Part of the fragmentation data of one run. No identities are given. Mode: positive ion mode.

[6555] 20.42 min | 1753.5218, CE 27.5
m/e, Relative intensity
121.102, 11
123.117, 11
133.102, 4
135.117, 9
137.133, 5
147.117, 5
149.133, 7
151.148, 4
161.133, 5
163.149, 6
165.166, 2
175.149, 5
177.166, 2
189.166, 2
239.238, 4
245.227, 8
247.244, 3
263.238, 20
264.243, 2
265.253, 8
313.274, 3
319.264, 5
337.274, 7
339.290, 5
573.492, 3
575.505, 82
576.509, 26
599.505, 94
600.509, 32
601.521, 100
602.524, 34

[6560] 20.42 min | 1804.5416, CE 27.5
m/e, Relative intensity
131.086, 8
133.101, 10
135.117, 13
137.133, 9
145.102, 6
147.117, 7
149.133, 11
151.149, 7
161.132, 5
163.149, 8
175.149, 8
189.165, 5
203.181, 9
239.238, 5
245.227, 6
263.238, 15
265.253, 7
313.281, 5
337.274, 14
339.291, 15
575.505, 68
576.510, 45
577.515, 10
599.505, 43
600.510, 19
601.521, 100
602.525, 41
603.532, 12
625.523, 20
626.529, 7
627.539, 19
628.546, 6
649.522, 15
650.525, 17
651.539, 8
652.542, 5

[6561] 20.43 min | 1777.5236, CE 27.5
m/e, Relative intensity
123.117, 7
131.085, 4
133.101, 4
135.117, 4
137.133, 5
143.086, 2
145.101, 4
147.117, 3
149.132, 4
156.449, 2
163.149, 4
169.101, 3
175.149, 3
177.164, 3
203.180, 4
214.227, 3
226.447, 3
239.236, 7
263.238, 8
265.256, 3
265.720, 3
269.228, 3
274.464, 3
295.243, 5
313.276, 8
337.275, 8
575.505, 100
575.592, 6
577.521, 9
599.503, 22
601.523, 14
625.521, 10
649.524, 14
990.557, 4

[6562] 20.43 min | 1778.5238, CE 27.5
m/e, Relative intensity
123.117, 8
131.086, 4
133.102, 6
135.117, 6
137.133, 5
147.117, 4
149.133, 4
161.133, 5
163.149, 4
175.149, 5
189.165, 3
239.238, 5
245.228, 4
263.239, 14
264.241, 4
265.254, 4
269.227, 3
295.242, 4
313.280, 6
337.277, 6
371.354, 3
575.505, 100
576.509, 33
577.526, 8
599.505, 32
600.512, 10
601.519, 25
602.525, 5
625.524, 11
626.529, 3
649.521, 13
650.531, 5
923.307, 3
1366.612, 3
1469.566, 3
1479.111, 3

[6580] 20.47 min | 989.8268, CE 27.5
m/e, Relative intensity
91.949, 51
91.954, 71
103.012, 29
135.003, 69
193.226, 32
199.859, 28
372.006, 29
685.222, 30
904.739, 100

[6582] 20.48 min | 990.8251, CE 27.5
m/e, Relative intensity
82.973, 42
91.948, 38
91.953, 100
135.003, 77
137.062, 37
220.072, 42
943.396, 49

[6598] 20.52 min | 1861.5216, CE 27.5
m/e, Relative intensity
133.976, 9
171.842, 8
190.515, 10
201.155, 9
215.776, 8
297.167, 9
306.803, 11
314.467, 10
333.047, 10
339.292, 14
339.714, 11
374.694, 11
621.490, 16
623.506, 18
647.500, 22
671.501, 17
673.515, 22
675.533, 14
677.704, 14
756.039, 14
798.821, 14
877.736, 23
878.727, 16
903.745, 45
904.749, 16
927.748, 31
928.747, 20
929.761, 34
944.314, 13
953.762, 46
954.770, 26
955.774, 23
979.771, 76
980.778, 55
1005.791, 100
1006.794, 40

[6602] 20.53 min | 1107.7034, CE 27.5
m/e, Relative intensity
90.977, 100
91.949, 45
158.965, 68
226.953, 30
269.931, 14
849.022, 10
903.735, 14
982.012, 11

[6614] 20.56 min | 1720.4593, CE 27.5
m/e, Relative intensity
132.091, 20
153.789, 21
198.873, 23
228.136, 26
235.846, 25
318.119, 32
593.428, 35
604.459, 30
611.941, 30
718.413, 30
877.730, 100
882.652, 33
903.759, 43
904.747, 49
929.770, 54
930.764, 65

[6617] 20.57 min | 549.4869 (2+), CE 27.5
m/e, Relative intensity
81.070, 44
83.086, 32
85.101, 24
86.097, 15
91.949, 50
91.955, 32
93.037, 35
95.086, 60
97.102, 23
109.102, 29
121.102, 23
137.133, 18
169.083, 16
170.538, 15
173.456, 14
231.446, 17
235.725, 15
376.713, 16
549.482, 100
900.227, 17
969.526, 17
1029.925, 22

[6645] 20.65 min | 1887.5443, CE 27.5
m/e, Relative intensity
142.370, 49
166.099, 45
228.289, 60
234.869, 60
236.692, 57
258.966, 59
375.196, 62
853.031, 100
906.072, 81
1005.791, 83

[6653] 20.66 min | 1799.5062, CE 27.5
m/e, Relative intensity
126.840, 20
132.004, 19
137.148, 28
254.686, 32
260.331, 31
309.665, 35
351.864, 35
381.524, 36
418.392, 32
486.493, 38
535.803, 35
551.726, 37
891.758, 61
929.772, 100
1065.354, 50
1263.365, 44

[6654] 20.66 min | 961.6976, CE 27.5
m/e, Relative intensity
80.948, 56
91.952, 100
264.270, 34
532.569, 19
634.412, 24
903.742, 44

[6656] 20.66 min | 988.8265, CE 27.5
m/e, Relative intensity
76.968, 31
80.948, 54
81.070, 47
83.085, 39
91.948, 52
91.953, 100
95.086, 57
110.018, 34
210.878, 43
345.736, 32
415.272, 39
813.484, 42
850.409, 36
903.735, 96
930.753, 90

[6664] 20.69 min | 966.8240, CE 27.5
m/e, Relative intensity
91.951, 100
164.982, 11
174.886, 10
187.120, 11
244.121, 10
615.942, 13
778.874, 14
861.886, 12

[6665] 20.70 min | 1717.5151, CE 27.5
m/e, Relative intensity
570.548, 4
592.533, 5
601.521, 10
603.536, 6
623.503, 18
625.518, 5
834.756, 26
835.759, 3
903.744, 12
904.747, 20
905.759, 100
906.763, 5

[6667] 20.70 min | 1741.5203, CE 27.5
m/e, Relative intensity
339.291, 2
592.534, 3
599.505, 2
603.539, 6
604.546, 3
625.518, 16
626.526, 4
645.486, 5
647.504, 14
648.509, 6
649.521, 4
650.528, 2
673.520, 2
834.754, 15
835.761, 7
929.761, 100
930.764, 77

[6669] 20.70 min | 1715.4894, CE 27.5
m/e, Relative intensity
121.102, 12
123.117, 7
135.117, 11
149.133, 6
151.148, 3
163.149, 5
225.223, 5
245.228, 5
247.243, 7
263.238, 9
264.241, 3
265.254, 17
266.258, 5
272.298, 4
339.292, 7
340.296, 4
523.474, 17
524.477, 12
525.485, 6
570.549, 47
571.553, 45
571.643, 3
572.555, 17
577.524, 7
599.503, 9
601.521, 85
602.524, 100
603.532, 79
604.539, 51
605.543, 26
621.492, 6
647.505, 7
834.752, 14
903.745, 90
904.742, 5
920.812, 3

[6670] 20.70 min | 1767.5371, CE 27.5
m/e, Relative intensity
126.476, 2
130.986, 3
164.132, 3
182.490, 3
206.452, 4
209.934, 4
293.019, 4
297.288, 4
326.379, 4
339.380, 4
413.334, 4
651.544, 8
652.544, 7
660.148, 5
673.520, 12
674.521, 7
787.786, 5
834.751, 8
835.777, 6
955.777, 100
956.779, 75

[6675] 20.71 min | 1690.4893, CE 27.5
m/e, Relative intensity
121.101, 4
123.117, 12
124.120, 5
135.117, 13
136.454, 4
163.148, 5
172.082, 5
204.919, 5
225.222, 6
235.718, 6
237.296, 6
263.238, 10
523.475, 19
524.478, 27
525.479, 12
570.548, 44
571.553, 54
572.557, 42
573.048, 8
573.558, 9
575.507, 47
576.507, 63
577.517, 71
578.522, 75
579.526, 33
601.520, 43
602.525, 51
603.531, 47
604.534, 14
833.746, 25
877.734, 27
878.730, 19
879.745, 100
1112.135, 9
1148.713, 10

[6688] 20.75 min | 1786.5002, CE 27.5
m/e, Relative intensity
123.117, 5
135.117, 9
149.133, 7
151.148, 4
163.148, 5
247.243, 6
263.237, 7
264.240, 4
265.253, 19
266.257, 7
339.290, 8
340.295, 5
353.246, 3
575.506, 6
577.518, 11
578.522, 4
599.500, 8
600.503, 4
601.520, 92
602.524, 100
603.532, 78
604.539, 51
605.541, 20
623.503, 6
625.522, 5
627.539, 3
629.549, 5
630.558, 5
647.502, 7
651.539, 4
673.515, 8
879.745, 27
903.747, 9
905.755, 10
929.761, 85
955.780, 6

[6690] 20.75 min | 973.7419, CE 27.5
m/e, Relative intensity
81.070, 3
91.949, 7
91.954, 7
111.065, 3
359.088, 4
402.857, 4
424.798, 4
453.051, 4
496.904, 4
601.519, 12
603.535, 7
623.502, 16
625.515, 5
680.377, 4
905.760, 100

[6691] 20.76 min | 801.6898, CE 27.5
m/e, Relative intensity
83.086, 20
91.950, 80
122.034, 30
184.074, 49
323.298, 24
515.135, 29
543.471, 24
779.680, 25
801.689, 100

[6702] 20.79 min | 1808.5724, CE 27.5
m/e, Relative intensity
131.086, 7
133.102, 8
135.117, 15
145.101, 5
147.117, 6
149.133, 5
151.148, 7
163.149, 5
165.164, 4
189.164, 5
201.164, 5
203.180, 9
239.238, 6
247.243, 9
263.238, 8
265.254, 24
295.244, 12
313.252, 8
337.275, 9
339.290, 22
575.509, 16
576.513, 8
577.520, 73
578.521, 21
599.510, 5
601.520, 62
602.524, 24
603.536, 100
604.540, 23
625.526, 11
627.537, 6
629.561, 8
651.537, 35
652.542, 8
686.065, 5
1741.001, 6

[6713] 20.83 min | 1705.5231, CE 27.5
m/e, Relative intensity
121.101, 4
123.117, 6
135.117, 4
137.133, 3
149.132, 3
163.148, 2
239.237, 8
245.227, 3
263.238, 9
265.253, 5
313.274, 5
547.474, 3
549.489, 6
550.496, 2
551.505, 31
552.508, 9
575.505, 100
576.509, 32
577.521, 45
578.524, 16
601.521, 46
602.524, 21
603.536, 6
604.543, 3

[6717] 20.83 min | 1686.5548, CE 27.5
m/e, Relative intensity
121.101, 10
123.117, 10
135.117, 11
137.131, 4
140.480, 3
149.133, 5
150.766, 4
163.822, 4
180.802, 5
225.221, 7
227.371, 5
239.237, 10
263.238, 13
265.254, 15
272.297, 10
284.566, 5
342.731, 6
507.761, 7
523.473, 41
524.480, 18
570.550, 100
571.553, 41
575.506, 96
576.507, 37
577.521, 78
578.526, 41
601.522, 97
602.524, 48
746.617, 7
855.740, 12
872.006, 8
1033.875, 8

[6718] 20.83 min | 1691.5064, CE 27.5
m/e, Relative intensity
231.262, 2
306.360, 2
457.604, 2
523.476, 4
570.552, 4
575.509, 5
577.519, 8
592.535, 7
597.493, 7
599.505, 4
601.522, 6
603.529, 3
623.509, 4
834.756, 32
879.743, 100
879.917, 4
880.754, 6

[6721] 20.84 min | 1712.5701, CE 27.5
m/e, Relative intensity
123.116, 4
162.217, 2
181.146, 2
225.221, 3
235.204, 2
239.237, 4
263.238, 5
305.253, 3
341.891, 3
523.478, 11
551.508, 6
570.546, 23
573.488, 6
575.502, 15
576.516, 7
577.520, 6
578.522, 5
597.494, 13
598.492, 10
599.503, 18
600.513, 6
601.522, 34
603.537, 32
623.505, 9
624.506, 7
687.163, 4
784.897, 4
853.728, 47
854.734, 71
855.736, 24
879.743, 54
880.577, 5
880.748, 100
881.751, 39
885.882, 4
906.762, 7

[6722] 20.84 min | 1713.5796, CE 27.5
m/e, Relative intensity
121.101, 9
135.117, 8
139.332, 4
147.117, 6
149.133, 8
200.149, 7
245.232, 7
259.097, 6
265.253, 20
268.092, 8
297.325, 7
329.542, 7
337.275, 8
491.807, 8
523.475, 25
570.551, 65
571.557, 15
576.507, 16
597.490, 19
598.496, 13
599.499, 37
600.507, 14
601.519, 100
602.525, 42
603.536, 93
604.541, 45
853.732, 21
854.730, 52
855.730, 39
856.742, 20
879.742, 26
880.748, 69
881.753, 76
882.763, 16
1470.256, 9

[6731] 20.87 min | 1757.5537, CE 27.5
m/e, Relative intensity
121.102, 10
123.117, 9
133.101, 4
135.117, 10
137.133, 6
147.117, 3
149.133, 6
151.149, 5
161.132, 4
163.149, 5
175.148, 3
239.238, 4
245.227, 6
247.242, 4
263.238, 17
264.240, 2
265.253, 13
289.252, 2
313.275, 3
319.265, 4
337.275, 3
339.291, 5
575.505, 50
576.511, 15
577.521, 55
578.525, 17
599.506, 23
600.508, 8
601.521, 100
602.524, 34
603.537, 84
603.636, 2
604.539, 26
627.538, 7

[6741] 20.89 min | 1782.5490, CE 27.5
m/e, Relative intensity
123.117, 12
135.116, 14
135.968, 11
201.509, 13
293.695, 18
575.506, 30
577.517, 100
578.530, 33
580.592, 18
601.528, 38
603.534, 46
610.452, 20
943.352, 22
1014.655, 24
1054.185, 20
1131.199, 27

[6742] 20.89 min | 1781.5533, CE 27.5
m/e, Relative intensity
147.312, 17
205.310, 28
245.888, 28
350.207, 28
452.637, 32
577.524, 100
836.023, 40
1416.249, 44

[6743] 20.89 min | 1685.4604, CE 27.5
m/e, Relative intensity
123.444, 19
128.991, 26
146.641, 20
166.603, 24
174.670, 26
181.272, 22
264.003, 32
338.852, 29
363.886, 33
521.110, 38
539.223, 38
546.082, 36
597.640, 40
825.599, 40
853.732, 100
879.746, 51
905.773, 64
1434.922, 45
1603.236, 49

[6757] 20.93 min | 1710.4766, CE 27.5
m/e, Relative intensity
119.194, 15
123.624, 20
139.922, 16
169.421, 18
384.088, 25
711.375, 31
853.731, 79
854.734, 55
879.747, 100
880.738, 68
1519.703, 34

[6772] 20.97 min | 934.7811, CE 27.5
m/e, Relative intensity
69.070, 5
81.070, 6
83.086, 9
85.102, 5
91.949, 6
91.954, 10
95.086, 8
103.865, 5
107.897, 5
135.996, 5
138.995, 4
264.268, 6
282.977, 6
424.299, 5
648.266, 7
651.522, 6
654.621, 8
797.539, 5
934.778, 100

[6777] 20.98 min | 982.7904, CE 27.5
m/e, Relative intensity
74.097, 24
78.911, 30
82.074, 22
91.055, 22
91.953, 75
95.086, 48
95.986, 28
107.033, 21
121.101, 22
426.131, 26
867.399, 35
982.782, 100

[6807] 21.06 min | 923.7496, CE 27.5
m/e, Relative intensity
91.954, 53
267.003, 12
577.525, 15
599.504, 19
613.727, 12
618.021, 12
855.746, 100

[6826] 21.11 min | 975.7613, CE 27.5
m/e, Relative intensity
75.958, 2
81.874, 3
91.948, 6
91.954, 15
95.086, 3
100.863, 5
121.102, 3
121.896, 3
228.036, 3
268.173, 3
460.018, 3
566.943, 3
603.533, 10
623.500, 8
625.516, 18
627.536, 5
907.775, 100

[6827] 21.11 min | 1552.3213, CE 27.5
m/e, Relative intensity
123.971, 3
136.941, 3
142.627, 4
168.324, 4
171.533, 4
205.022, 4
287.841, 5
517.902, 5
573.487, 9
577.526, 9
599.508, 13
603.534, 8
604.540, 8
719.578, 7
855.744, 100

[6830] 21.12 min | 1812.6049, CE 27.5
m/e, Relative intensity
127.166, 20
196.775, 22
351.198, 29
601.521, 34
603.544, 62
605.552, 100
749.007, 37
946.712, 30
1017.946, 36
1397.507, 51

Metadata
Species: Mus musculus
MS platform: Thermo Q Exactive Orbitrap
Study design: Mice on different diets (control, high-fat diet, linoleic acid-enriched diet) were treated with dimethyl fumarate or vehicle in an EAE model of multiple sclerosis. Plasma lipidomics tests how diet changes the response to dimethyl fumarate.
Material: blood plasma
Medium: high-fat diet
Treatment: dimethyl fumarate
Sample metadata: chromatography: Reversed phase; Thermo Acclaim C30 (150 x 2.1mm,3um); diet: HFD
Data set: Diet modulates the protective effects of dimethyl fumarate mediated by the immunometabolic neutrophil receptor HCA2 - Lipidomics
